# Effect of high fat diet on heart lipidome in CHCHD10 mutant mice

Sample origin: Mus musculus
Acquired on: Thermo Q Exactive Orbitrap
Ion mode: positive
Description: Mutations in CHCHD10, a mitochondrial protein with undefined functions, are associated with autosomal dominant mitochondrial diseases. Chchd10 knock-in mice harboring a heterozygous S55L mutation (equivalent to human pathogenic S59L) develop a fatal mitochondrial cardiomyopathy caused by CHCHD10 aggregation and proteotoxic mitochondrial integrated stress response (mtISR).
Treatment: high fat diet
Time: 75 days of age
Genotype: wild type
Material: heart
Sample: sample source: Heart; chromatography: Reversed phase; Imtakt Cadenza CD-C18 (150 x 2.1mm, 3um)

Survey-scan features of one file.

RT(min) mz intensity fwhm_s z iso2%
5.24 628.290 3.7e5 9 - -
5.26 564.248 3.3e6 8 1 14
5.26 668.493 2.7e6 8 1 -
5.26 1037.656 5.9e5 7 - -
5.26 267.171 5.7e5 7 - -
5.26 1113.586 5.4e5 7 - -
5.26 1095.540 4.9e5 8 - -
5.26 651.299 3.6e5 10 - -
5.26 985.683 3.2e5 8 - -
5.28 1089.527 5.8e5 7 - -
5.28 711.508 4.4e5 10 - -
5.28 508.283 3.5e5 14 - -
5.28 634.308 3.2e5 7 - -
5.30 570.256 9.9e5 17 1 -
5.30 613.326 6.6e5 9 - -
5.30 586.229 3.7e5 7 - -
5.32 516.306 1.3e6 14 1 -
5.32 1114.598 3.5e5 13 - -
5.33 624.467 2.5e6 8 1 -
5.33 486.379 8.6e5 13 1 -
5.33 1085.651 8.0e5 8 1 -
5.33 532.280 6.9e5 8 - -
5.35 1063.670 3.6e6 8 1 18
5.35 1061.652 2.4e6 6 1 -
5.35 1045.624 2.2e6 8 1 25
5.35 567.286 1.6e6 10 - -
5.35 502.328 1.3e6 7 1 -
5.35 1013.654 1.1e6 6 1 -
5.35 666.477 8.5e5 9 1 -
5.35 961.683 8.1e5 6 - -
5.35 710.504 6.3e5 17 - -
5.35 651.408 3.7e5 8 - -
5.35 363.289 3.5e5 7 - -
5.35 835.602 3.1e5 14 - -
5.37 1067.605 1.5e6 9 1 -
5.37 604.291 4.9e5 6 - -
5.37 1089.587 4.8e5 9 1 -
5.37 900.799 3.7e5 23 1 -
5.39 1089.685 3.0e6 7 1 22
5.39 1095.640 4.7e5 6 1 -
